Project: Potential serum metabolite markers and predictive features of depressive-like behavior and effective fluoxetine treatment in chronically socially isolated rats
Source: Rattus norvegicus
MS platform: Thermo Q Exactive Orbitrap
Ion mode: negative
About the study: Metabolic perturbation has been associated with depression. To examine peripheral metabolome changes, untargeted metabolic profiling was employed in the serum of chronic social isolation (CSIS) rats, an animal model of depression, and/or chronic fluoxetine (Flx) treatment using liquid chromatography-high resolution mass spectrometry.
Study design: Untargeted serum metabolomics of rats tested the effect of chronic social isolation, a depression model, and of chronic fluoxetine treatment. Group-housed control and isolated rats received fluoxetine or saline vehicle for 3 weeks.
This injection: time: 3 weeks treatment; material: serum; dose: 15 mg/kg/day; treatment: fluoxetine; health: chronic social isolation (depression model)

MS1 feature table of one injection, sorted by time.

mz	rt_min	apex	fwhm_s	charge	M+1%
101.0254	27.29	1.2e5	158	-	-
165.8375	27.29	1.8e4	117	-	-
160.8377	27.29	1.5e4	20	-	-
77.0157	27.29	8.8e3	63	-	-
142.8696	27.35	1.1e4	140	-	-
145.8633	27.40	3.2e4	130	-	-
92.0351	27.46	5.5e5	27	-	-
61.9882	27.46	5.4e5	47	-	-
89.0480	27.51	4.2e4	30	-	-
89.0026	27.51	4.1e4	57	-	-
317.8301	27.51	1.3e4	50	-	-
315.8332	27.51	1.2e4	97	-	-
186.8648	27.51	1.2e4	114	-	-
126.9372	27.57	2.7e5	23	-	-
191.8559	27.57	1.1e5	147	-	-
216.8771	27.57	5.6e4	130	-	-
212.8852	27.57	1.3e4	110	-	-
141.8691	27.63	3.2e5	57	-	-
86.0002	27.63	2.4e5	33	-	-
91.0293	27.63	1.5e5	30	-	-
118.9054	27.63	1.4e5	91	-	-
145.0518	27.63	3.6e4	40	-	-
89.0156	27.63	3.0e4	33	-	-
162.8473	27.63	1.3e4	74	-	-
223.8398	27.63	8.3e3	87	-	-
143.8662	27.68	2.0e5	147	-	-
214.8806	27.68	1.8e5	137	-	-
185.8664	27.68	6.8e4	144	-	-
168.8879	27.68	2.0e4	124	-	-
149.9981	27.68	9.4e3	60	-	-
122.8955	27.74	7.1e4	140	-	-
124.8924	27.74	2.4e4	140	-	-
139.8740	27.74	2.4e4	137	-	-
260.8158	27.74	9.1e3	81	-	-
126.9372	27.79	2.8e5	13	-	-
137.0256	27.79	3.6e4	20	-	-
89.0158	27.96	1.8e4	84	-	-
128.9343	28.02	1.8e5	112	-	-
83.0256	28.02	8.2e4	40	-	-
258.8189	28.02	2.9e4	84	-	-
222.8303	28.02	2.1e4	91	-	-
207.8373	28.02	1.6e4	107	-	-
160.8503	28.02	1.1e4	60	-	-
257.8193	28.07	4.5e5	101	-	-
141.8691	28.07	3.7e5	23	-	-
86.0002	28.07	2.7e5	57	-	-
178.8813	28.07	1.1e5	77	-	-
66.0097	28.07	9.6e4	70	-	-
125.8744	28.07	5.1e4	131	-	-
221.8428	28.07	4.7e4	111	-	-
89.0475	28.07	3.5e4	44	-	-
165.9069	28.07	1.5e4	224	-	-
137.9062	28.07	1.5e4	154	-	-
226.8244	28.07	1.1e4	37	-	-
215.8865	28.07	9.2e3	108	-	-
205.8402	28.18	1.6e4	101	-	-
241.8992	28.18	1.5e4	127	-	-
89.0392	28.18	1.1e4	13	-	-
199.8057	28.24	4.7e5	105	-	-
92.0351	28.24	4.7e5	14	-	-
255.8223	28.24	4.6e5	101	-	-
141.8691	28.24	3.2e5	17	-	-
126.9372	28.24	2.6e5	17	-	-
75.0090	28.24	2.0e5	30	-	-
129.0570	28.24	2.0e5	61	-	-
259.8160	28.24	1.5e5	101	-	-
219.8458	28.24	7.6e4	81	-	-
71.0139	28.24	6.3e4	132	-	-
180.8797	28.24	4.4e4	77	-	-
256.8220	28.24	3.1e4	81	-	-
127.8715	28.24	2.9e4	141	-	-
163.9093	28.24	2.5e4	264	-	-
134.0008	28.24	2.1e4	231	-	-
261.8130	28.24	1.9e4	81	-	-
196.8120	28.24	1.7e4	81	-	-
240.9791	28.24	1.2e4	37	-	-
323.7354	28.24	1.1e4	84	-	-
203.7996	28.24	1.1e4	40	-	-
183.8987	28.24	1.1e4	201	-	-
325.7323	28.24	1.0e4	51	-	-
201.8223	28.24	9.0e3	77	-	-
123.9032	28.24	8.1e3	54	-	-
91.0293	28.30	1.3e5	20	-	-
115.0414	28.30	4.4e4	115	-	-
213.8898	28.30	1.6e4	122	-	-
89.0224	28.35	1.6e5	37	-	-
89.0341	28.35	3.1e4	37	-	-
253.8269	28.35	2.4e4	118	-	-
89.0479	28.52	2.8e4	20	-	-
89.0017	28.52	1.9e4	20	-	-
61.9882	28.58	5.5e5	27	-	-
224.8274	28.58	2.2e4	91	-	-
92.0351	28.63	3.9e5	14	-	-
66.0097	28.63	9.0e4	34	-	-
201.8027	28.63	8.7e4	98	-	-
193.8161	28.63	4.0e4	98	-	-
200.8061	28.63	1.0e4	108	-	-
116.9084	28.69	1.3e5	20	-	-
245.8946	28.75	1.4e4	125	-	-
115.9221	28.80	2.6e4	74	-	-
